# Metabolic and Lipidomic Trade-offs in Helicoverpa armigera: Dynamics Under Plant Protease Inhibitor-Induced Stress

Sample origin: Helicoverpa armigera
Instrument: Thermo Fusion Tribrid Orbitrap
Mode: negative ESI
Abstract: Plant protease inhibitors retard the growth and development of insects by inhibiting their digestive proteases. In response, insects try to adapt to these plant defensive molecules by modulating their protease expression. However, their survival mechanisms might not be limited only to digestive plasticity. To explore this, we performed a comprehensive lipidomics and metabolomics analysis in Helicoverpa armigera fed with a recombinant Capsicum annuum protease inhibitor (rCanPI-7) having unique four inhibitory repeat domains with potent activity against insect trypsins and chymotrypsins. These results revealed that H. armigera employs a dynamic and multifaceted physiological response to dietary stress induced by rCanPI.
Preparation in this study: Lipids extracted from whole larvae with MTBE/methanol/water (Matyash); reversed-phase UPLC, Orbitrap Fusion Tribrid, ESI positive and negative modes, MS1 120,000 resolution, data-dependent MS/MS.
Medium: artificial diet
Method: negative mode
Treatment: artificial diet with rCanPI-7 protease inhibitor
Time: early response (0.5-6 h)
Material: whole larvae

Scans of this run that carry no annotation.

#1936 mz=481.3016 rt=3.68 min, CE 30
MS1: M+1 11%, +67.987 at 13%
151.1171 ... 7% | 234.8150 ... 7% | 272.9748 ... 8% | 281.2484 ... 31% | 282.2521 ... 100% | 283.2548 ... 52% | 284.2574 ... 74% | 316.1389 ... 8% |
378.9115 ... 9%

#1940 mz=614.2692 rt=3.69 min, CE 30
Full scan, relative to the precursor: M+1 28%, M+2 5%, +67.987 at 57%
79.9477 ... 1% | 112.9854 ... 2% | 196.0381 ... 5% | 214.0488 ... 3% | 221.9956 ... 1% | 252.1934 ... 1% | 281.2486 ... 100% | 343.0799 ... 1% |
405.3259 ... 1% | 410.3109 ... 7% | 416.7208 ... 1% | 465.4477 ... 1% | 478.2941 ... 53% | 504.4844 ... 1% | 598.1099 ... 1%

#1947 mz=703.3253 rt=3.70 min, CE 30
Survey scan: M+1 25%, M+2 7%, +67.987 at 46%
112.9855 ... 100% | 192.8534 ... 6% | 193.1051 ... 9% | 329.7803 ... 6% | 359.8827 ... 6% | 453.0611 ... 7% | 542.8608 ... 8%

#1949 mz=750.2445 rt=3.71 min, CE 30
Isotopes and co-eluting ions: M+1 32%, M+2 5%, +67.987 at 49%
91.0294 ... 5% | 112.9853 ... 20% | 183.0874 ... 6% | 281.2487 ... 60% | 406.7289 ... 8% | 406.7664 ... 8% | 407.3168 ... 6% | 410.3098 ... 8% |
478.2943 ... 100% | 508.4845 ... 6% | 527.8043 ... 7% | 546.2846 ... 9% | 548.9599 ... 6% | 617.5021 ... 6% | 652.5511 ... 7% | 697.8153 ... 7%

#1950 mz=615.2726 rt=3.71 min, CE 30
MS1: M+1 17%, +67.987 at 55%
90.9250 ... 6% | 122.1129 ... 5% | 196.0377 ... 8% | 281.2485 ... 50% | 282.2519 ... 100% | 408.4069 ... 6% | 411.3118 ... 6% | 478.2957 ... 7% |
479.2961 ... 71% | 494.8659 ... 6%

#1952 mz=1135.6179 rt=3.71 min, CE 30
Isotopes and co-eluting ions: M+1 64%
278.2979 ... 17% | 281.2488 ... 60% | 300.8641 ... 17% | 317.0144 ... 16% | 478.2934 ... 100% | 509.3593 ... 15% | 643.0385 ... 19%

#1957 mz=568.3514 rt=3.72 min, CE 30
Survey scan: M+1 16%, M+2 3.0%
106.9880 ... 2% | 224.0691 ... 6% | 225.0726 ... 3% | 226.0737 ... 2% | 242.0798 ... 4% | 243.0834 ... 2% | 244.0842 ... 2% | 269.0424 ... 1% |
281.2485 ... 87% | 282.2520 ... 100% | 283.2549 ... 98% | 321.7833 ... 2% | 374.4246 ... 1% | 376.3698 ... 1% | 385.4070 ... 1% | 506.3256 ... 4% |
507.3286 ... 5% | 508.3310 ... 40%

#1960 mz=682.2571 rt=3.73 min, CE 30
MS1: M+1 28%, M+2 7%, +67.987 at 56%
112.9853 ... 8% | 196.0378 ... 9% | 278.7876 ... 3% | 281.2485 ... 100% | 291.8654 ... 3% | 355.4010 ... 3% | 410.3114 ... 8% | 478.2938 ... 70% |
538.4354 ... 3% | 604.0350 ... 3% | 678.1592 ... 3%

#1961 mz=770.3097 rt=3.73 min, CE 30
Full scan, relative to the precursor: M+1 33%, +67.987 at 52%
76.0717 ... 3% | 112.9854 ... 100% | 180.9733 ... 11% | 257.3026 ... 3% | 258.9526 ... 3% | 282.9120 ... 4% | 389.6690 ... 4% | 407.4243 ... 4% |
507.2573 ... 4% | 561.4940 ... 4%

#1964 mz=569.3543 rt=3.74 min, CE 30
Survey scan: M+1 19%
101.9987 ... 7% | 129.1379 ... 9% | 152.0597 ... 8% | 274.9460 ... 8% | 281.2492 ... 48% | 282.2521 ... 100% | 283.2547 ... 71% | 284.2574 ... 53% |
509.3343 ... 28% | 533.9689 ... 9%

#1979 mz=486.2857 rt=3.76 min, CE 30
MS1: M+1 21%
90.9833 ... 2% | 134.8254 ... 2% | 166.9552 ... 2% | 486.2860 ... 100%

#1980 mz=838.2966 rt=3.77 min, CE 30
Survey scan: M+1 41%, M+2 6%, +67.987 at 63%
112.0119 ... 6% | 112.9855 ... 100% | 128.1251 ... 7% | 180.9727 ... 23% | 237.0243 ... 7% | 248.9604 ... 11% | 264.2876 ... 6% | 347.0719 ... 7% |
725.7877 ... 7% | 761.1058 ... 8%
